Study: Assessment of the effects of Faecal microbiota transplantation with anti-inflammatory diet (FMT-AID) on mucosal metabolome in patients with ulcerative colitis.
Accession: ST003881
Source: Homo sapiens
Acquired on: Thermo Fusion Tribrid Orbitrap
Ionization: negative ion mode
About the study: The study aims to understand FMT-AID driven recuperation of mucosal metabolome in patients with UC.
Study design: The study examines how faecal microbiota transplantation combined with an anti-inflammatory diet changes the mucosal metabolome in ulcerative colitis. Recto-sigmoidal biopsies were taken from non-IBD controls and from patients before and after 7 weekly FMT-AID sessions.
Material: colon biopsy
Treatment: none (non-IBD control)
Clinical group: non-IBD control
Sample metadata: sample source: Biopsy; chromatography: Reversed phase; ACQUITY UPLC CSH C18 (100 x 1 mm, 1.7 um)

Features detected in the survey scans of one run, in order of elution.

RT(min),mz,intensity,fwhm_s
6.02,502.2521,1.4e4,28
6.02,489.5716,1.2e4,92
6.02,784.1506,9.1e3,75
6.02,254.9171,9.1e3,25
6.05,276.0879,7.2e4,9
6.05,355.1989,4.2e4,12
6.05,516.2315,4.0e4,18
6.05,215.0827,3.0e4,7
6.05,118.9326,1.2e4,434
6.05,703.2805,1.1e4,7
6.05,139.0399,1.1e4,73
6.05,430.2310,9.6e3,30
6.05,160.9392,8.8e3,27
6.08,356.1829,9.7e4,11
6.08,357.0529,4.2e4,9
6.08,364.1516,2.9e4,16
6.08,332.1254,2.4e4,11
6.08,427.2200,2.2e4,27
6.08,488.2364,2.0e4,14
6.08,628.2951,1.8e4,7
6.08,502.2158,1.4e4,41
6.08,336.1568,1.4e4,9
6.08,116.9305,1.1e4,18
6.08,476.2186,1.1e4,7
6.08,527.2838,9.1e3,11
6.11,573.2319,7.0e4,9
6.11,605.3157,6.7e4,9
6.11,399.1887,2.6e4,16
6.11,457.2307,2.0e4,12
6.11,529.2630,1.9e4,21
6.11,318.1460,1.8e4,9
6.11,300.1355,1.1e4,9
6.11,668.3204,1.0e4,7
6.11,549.0878,9.3e3,23
6.14,295.1400,7.4e4,9
6.14,394.1621,6.9e4,11
6.14,387.2251,3.1e4,23
6.14,288.0525,2.8e4,11
6.14,196.9855,2.2e4,87
6.14,578.2584,1.8e4,7
6.14,393.1781,1.3e4,7
6.14,334.1445,1.3e4,7
6.14,487.2413,1.1e4,14
6.14,275.9188,1.1e4,103
6.14,850.3715,1.0e4,11
6.14,212.9976,9.8e3,48
6.14,456.2467,9.5e3,7
6.14,352.8538,9.1e3,92
6.17,293.1509,1.0e5,11
6.17,314.1724,5.3e4,18
6.17,385.2095,3.1e4,16
6.17,344.2193,2.4e4,12
6.17,485.2256,2.4e4,12
6.17,525.2681,1.8e4,9
6.17,325.5372,1.8e4,167
6.17,429.1994,1.5e4,11
6.17,325.8623,1.5e4,101
6.17,361.1383,1.4e4,7
6.17,327.1352,1.1e4,7
6.17,456.2101,1.1e4,9
6.17,350.1723,8.8e3,7
6.20,243.1715,3.8e4,12
6.20,444.2467,2.4e4,11
6.20,318.1096,2.3e4,7
6.20,389.1468,2.2e4,14
6.20,446.1683,2.0e4,9
6.20,390.1670,1.9e4,18
6.20,609.2296,1.5e4,7
6.20,669.3225,1.4e4,7
6.20,364.1879,1.4e4,12
6.20,460.1076,1.3e4,85
6.20,399.2728,1.2e4,11
6.23,411.1272,5.2e4,9
6.23,518.2833,3.3e4,9
6.23,300.1567,2.5e4,9
6.23,371.2666,1.9e4,12
6.23,429.2357,1.9e4,14
6.23,635.2800,1.9e4,14
6.23,601.2843,9.6e3,9
6.23,451.1835,9.2e3,9
6.23,237.9304,9.2e3,43
6.26,413.2044,6.9e4,12
6.26,91.0045,6.0e4,9
6.26,428.2153,3.9e4,14
6.26,298.1774,2.6e4,20
6.26,376.1514,2.3e4,9
6.26,371.9012,1.7e4,124
6.26,473.2255,1.4e4,23
6.26,959.4706,1.2e4,7
6.26,378.1664,1.1e4,16
6.26,411.2250,1.1e4,9
6.26,399.2252,1.0e4,18
6.26,749.2676,1.0e4,7
6.26,386.1588,9.4e3,7
6.26,508.2413,9.3e3,7
6.29,606.0748,9.4e4,244
6.29,233.1032,3.7e4,9
6.29,401.2044,2.9e4,11
6.29,348.1589,1.8e4,18
6.29,445.2306,1.6e4,30
